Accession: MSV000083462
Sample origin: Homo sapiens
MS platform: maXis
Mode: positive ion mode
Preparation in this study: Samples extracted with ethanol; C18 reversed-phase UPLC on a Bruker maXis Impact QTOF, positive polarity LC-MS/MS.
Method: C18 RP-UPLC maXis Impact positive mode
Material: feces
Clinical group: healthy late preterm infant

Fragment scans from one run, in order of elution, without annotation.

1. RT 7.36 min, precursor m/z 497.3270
497.325 999
495.313 55
494.819 140
494.316 152
333.191 39
289.161 24
177.114 54
133.088 125
89.062 70
85.102 24

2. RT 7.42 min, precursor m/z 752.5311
752.530 386
751.527 999
751.313 5

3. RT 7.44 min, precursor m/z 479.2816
349.145 72
293.082 85
275.070 67
237.019 100
220.011 87
219.007 999
200.997 113
193.064 51
191.012 168
137.001 437

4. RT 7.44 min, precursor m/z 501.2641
501.264 999
498.332 72
445.201 306
427.190 85
401.212 65
399.195 67
371.128 103
345.149 59
233.059 45
215.046 170

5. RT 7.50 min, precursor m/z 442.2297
389.174 999
371.163 168
343.167 174
333.111 467
315.100 672
287.105 152
259.037 567
180.992 346
179.070 631
177.031 130

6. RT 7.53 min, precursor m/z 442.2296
389.174 999
371.164 154
343.168 191
333.111 446
315.100 648
287.105 144
259.036 509
180.991 320
179.070 657
177.031 144

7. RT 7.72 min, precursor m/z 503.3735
501.378 999
279.236 111
123.118 53
117.091 34
109.102 32
105.070 43
95.084 33

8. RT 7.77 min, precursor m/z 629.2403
629.241 999
508.206 46
507.204 124
410.132 54
409.129 293
335.194 73
317.180 28
262.116 36
261.112 279
133.088 30

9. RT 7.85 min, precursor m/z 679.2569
677.487 283
366.143 192
365.139 999
353.269 163
350.762 184
350.261 543
338.109 87
337.108 459
231.145 253
112.029 57

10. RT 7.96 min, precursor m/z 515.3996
405.256 147
387.245 278
350.763 429
350.260 999
331.218 461
313.206 140
231.145 541
223.051 256
149.013 146
112.029 186

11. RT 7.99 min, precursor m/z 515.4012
515.397 285
387.244 361
351.262 162
350.763 400
350.260 999
331.218 598
313.207 224
240.147 147
231.146 618
223.051 381

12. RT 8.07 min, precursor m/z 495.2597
495.259 999
493.329 283
441.203 25
440.199 71
439.196 289
392.357 26
384.143 20
383.137 77
322.346 17
101.061 22

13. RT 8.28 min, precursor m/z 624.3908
622.032 999
558.019 34
540.008 94
477.992 40
449.195 30
262.997 140
180.990 49

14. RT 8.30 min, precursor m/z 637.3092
637.308 393
582.249 312
581.246 999
526.186 100
525.184 313
469.118 72
394.091 59
393.088 389
337.025 275
147.118 81

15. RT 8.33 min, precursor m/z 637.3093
637.308 393
635.484 64
582.250 361
581.247 999
526.187 83
525.183 336
469.117 54
393.087 379
337.025 285
147.117 73

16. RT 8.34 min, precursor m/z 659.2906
659.292 999
657.470 123
656.441 34
364.226 32
363.223 120
346.214 59
345.211 81
339.288 90
337.105 83
279.224 29

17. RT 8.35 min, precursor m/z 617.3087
617.309 999
561.247 110
558.020 106
540.008 369
477.990 112
389.171 115
315.099 294
269.138 208
259.035 137
179.068 126

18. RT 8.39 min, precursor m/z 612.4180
612.419 999
610.347 40
609.337 59
561.247 39
315.098 70
295.226 25
269.135 49
180.990 31
144.140 31
117.092 43

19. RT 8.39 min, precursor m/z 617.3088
617.310 999
561.247 139
558.019 140
540.009 443
477.992 135
475.993 110
389.171 149
315.099 283
269.138 249
179.068 101

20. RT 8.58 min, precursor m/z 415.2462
415.246 999
413.330 22
310.284 32
309.280 124
203.022 23
189.007 38
181.086 26
109.102 29
107.088 38

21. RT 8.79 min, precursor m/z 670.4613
670.462 999
563.387 22
505.338 21
447.300 28
389.257 19
233.175 15
186.125 19
175.134 23
157.104 15
117.092 30

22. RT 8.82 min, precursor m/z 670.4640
670.463 999
621.422 10
563.379 14
505.339 22
447.295 20
389.251 24
331.212 12
233.177 14
175.135 21
117.092 30

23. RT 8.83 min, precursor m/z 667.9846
621.413 385
563.378 540
505.342 779
447.296 597
389.255 932
313.202 319
233.178 644
186.126 376
175.135 999
117.092 900

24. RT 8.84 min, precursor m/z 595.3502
595.350 999
593.335 500
593.265 16
540.287 43
539.287 127
538.273 22
537.271 96
483.221 17
481.214 23
465.212 29

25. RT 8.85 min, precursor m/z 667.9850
621.434 368
563.382 575
505.340 428
447.299 832
389.257 609
331.212 359
186.126 388
175.135 999
157.106 367
117.092 979

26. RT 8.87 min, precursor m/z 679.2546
366.140 186
365.138 999
338.111 83
337.107 445

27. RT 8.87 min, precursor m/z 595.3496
595.349 760
593.333 999
539.292 66
538.274 63
537.273 153
481.209 58
463.195 53
279.232 58
133.102 52
105.071 54

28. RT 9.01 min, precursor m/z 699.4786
699.480 999
697.488 19
621.422 31
563.381 27
505.335 48
447.290 44
389.250 31
313.199 21
175.132 35
117.091 46

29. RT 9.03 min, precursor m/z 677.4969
366.140 181
365.135 999
337.105 665
175.133 420
157.122 267
117.091 534
115.076 209
108.086 347
99.081 207
87.044 337

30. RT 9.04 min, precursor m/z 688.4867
679.458 349
621.416 425
563.375 531
505.337 739
447.292 761
389.251 656
233.175 316
175.132 903
157.122 331
117.092 999

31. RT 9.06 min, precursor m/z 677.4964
366.140 229
365.136 999
338.109 84
337.105 543
175.133 130
157.121 104
117.091 181
115.076 92
108.086 159
87.044 110

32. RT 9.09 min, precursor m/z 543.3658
543.367 999
541.397 13
421.328 28
337.108 20
300.289 32
282.281 24
264.088 13
229.102 15
156.080 25

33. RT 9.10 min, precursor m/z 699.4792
699.477 999
697.505 32
679.450 26
447.291 29
349.060 25
321.057 47
175.133 50
117.090 53
115.074 30
99.080 24

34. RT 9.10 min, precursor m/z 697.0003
695.465 793
694.456 970
693.445 720
563.377 745
505.342 723
447.295 672
321.063 727
175.132 694
117.090 999
115.075 966

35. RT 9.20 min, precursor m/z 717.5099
679.461 359
563.380 462
505.334 513
447.293 650
389.251 575
331.211 299
233.176 312
186.124 373
175.133 584
117.091 999

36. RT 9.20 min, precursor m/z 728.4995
728.501 999
726.501 62
726.170 95
725.834 135
725.498 131
563.379 35
505.338 41
447.293 35
175.134 31
117.091 34

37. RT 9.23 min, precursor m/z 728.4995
728.499 999
726.502 43
726.167 65
725.834 103
725.500 87
621.418 29
505.336 28
447.293 48
389.251 32
117.091 37

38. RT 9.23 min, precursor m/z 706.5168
651.334 157
365.136 999
233.175 231
175.132 429
157.123 310
137.108 152
117.091 624
115.076 298
108.086 484
87.045 274

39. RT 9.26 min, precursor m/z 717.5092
679.458 443
621.419 472
563.377 470
505.334 638
447.293 758
389.251 819
233.174 337
175.133 624
117.091 999
115.076 319

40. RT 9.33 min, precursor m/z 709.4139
709.414 999
707.398 605
706.465 43
653.349 80
651.336 73
365.137 180
175.134 53
157.121 38
117.091 55
108.086 40

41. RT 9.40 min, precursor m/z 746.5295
737.502 422
621.419 620
563.375 639
505.334 727
447.292 759
389.250 703
233.174 480
175.132 704
157.123 424
117.091 999

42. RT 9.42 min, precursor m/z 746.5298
679.462 440
621.417 574
563.376 660
505.332 688
447.291 928
389.251 814
233.174 409
175.132 784
117.091 999
115.075 386

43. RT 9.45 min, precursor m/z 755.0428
679.463 587
621.417 725
563.376 803
505.334 902
447.293 999
389.251 891
233.175 633
175.133 855
157.104 439
117.091 809

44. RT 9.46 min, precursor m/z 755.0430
737.503 448
679.460 422
621.418 703
563.377 779
505.337 951
447.290 993
389.252 876
186.126 499
175.132 832
117.091 999

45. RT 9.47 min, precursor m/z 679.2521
677.477 32
367.143 43
366.139 196
365.136 999
338.108 89
337.105 444

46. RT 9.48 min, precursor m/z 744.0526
679.463 524
621.417 492
563.377 470
505.332 684
447.294 909
389.251 884
175.133 807
157.105 449
117.091 999
115.076 592

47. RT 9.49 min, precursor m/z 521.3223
521.323 999
519.407 99
518.393 67
149.062 29
109.100 28

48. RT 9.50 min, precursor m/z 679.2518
367.142 37
366.140 246
365.136 999
338.108 92
337.106 441

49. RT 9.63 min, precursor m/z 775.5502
679.462 453
621.419 566
563.376 628
505.334 689
447.294 814
389.251 687
233.174 465
175.132 777
157.105 366
117.091 999

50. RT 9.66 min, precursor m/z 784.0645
679.459 735
563.376 715
505.336 939
471.309 740
447.294 999
389.252 690
337.104 779
233.175 629
175.132 801
117.091 977

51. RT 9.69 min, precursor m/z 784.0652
679.460 456
621.421 519
563.377 630
505.334 970
447.293 783
389.252 530
186.124 448
175.133 787
117.091 999
115.075 508

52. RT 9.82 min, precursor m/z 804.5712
679.463 529
621.420 468
563.375 622
505.333 700
447.291 894
389.253 840
233.175 537
175.132 916
157.123 464
117.091 999

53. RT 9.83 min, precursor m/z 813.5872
737.504 719
679.462 729
621.422 727
563.377 784
505.334 999
447.291 951
389.250 624
186.123 600
175.132 796
117.091 940

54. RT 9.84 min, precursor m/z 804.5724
737.504 476
679.461 466
621.417 554
563.379 594
505.335 639
447.293 789
389.252 648
233.173 433
175.133 850
117.091 999

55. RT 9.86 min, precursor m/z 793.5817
233.174 366
175.133 772
166.128 180
157.122 313
137.107 234
117.091 999
115.075 366
108.086 587
99.081 232
87.045 374

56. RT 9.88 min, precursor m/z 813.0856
679.459 695
621.416 914
563.375 999
505.338 876
447.294 798
389.251 717
186.124 652
175.134 855
157.104 576
117.091 889

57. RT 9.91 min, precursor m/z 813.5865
679.465 635
621.417 922
563.378 683
505.333 946
447.294 999
389.252 734
233.175 673
175.132 830
157.103 681
117.091 984

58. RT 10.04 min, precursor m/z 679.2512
366.139 252
365.135 999
338.107 85
337.103 398

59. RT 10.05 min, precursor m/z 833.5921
737.504 455
679.461 494
621.419 637
563.379 489
505.334 791
447.295 726
233.174 541
175.133 759
117.091 999
115.075 471

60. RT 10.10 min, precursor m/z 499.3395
499.341 999
497.402 32
217.117 25
105.033 25

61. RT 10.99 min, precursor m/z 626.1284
624.034 220
623.032 999
622.029 132
541.010 69
478.991 41
117.092 34
87.045 33

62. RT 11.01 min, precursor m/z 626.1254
624.034 203
623.032 999
622.029 113
559.020 40
541.008 112
233.174 36
175.134 33
117.091 43

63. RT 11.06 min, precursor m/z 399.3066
399.307 999
397.425 114
397.299 49
396.417 364
175.146 69
163.076 59
147.116 74

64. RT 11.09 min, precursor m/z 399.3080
399.308 999
397.421 138
397.376 45
396.418 232
163.073 49
147.118 40
109.098 42

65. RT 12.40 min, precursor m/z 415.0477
283.027 271
265.016 70
238.999 161
212.984 114
195.010 75
177.001 55
150.984 149
150.063 68
149.060 999
105.034 370

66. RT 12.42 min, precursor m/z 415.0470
283.027 240
265.016 51
239.001 197
230.994 83
212.984 122
195.010 86
150.984 96
150.063 114
149.060 999
105.034 350
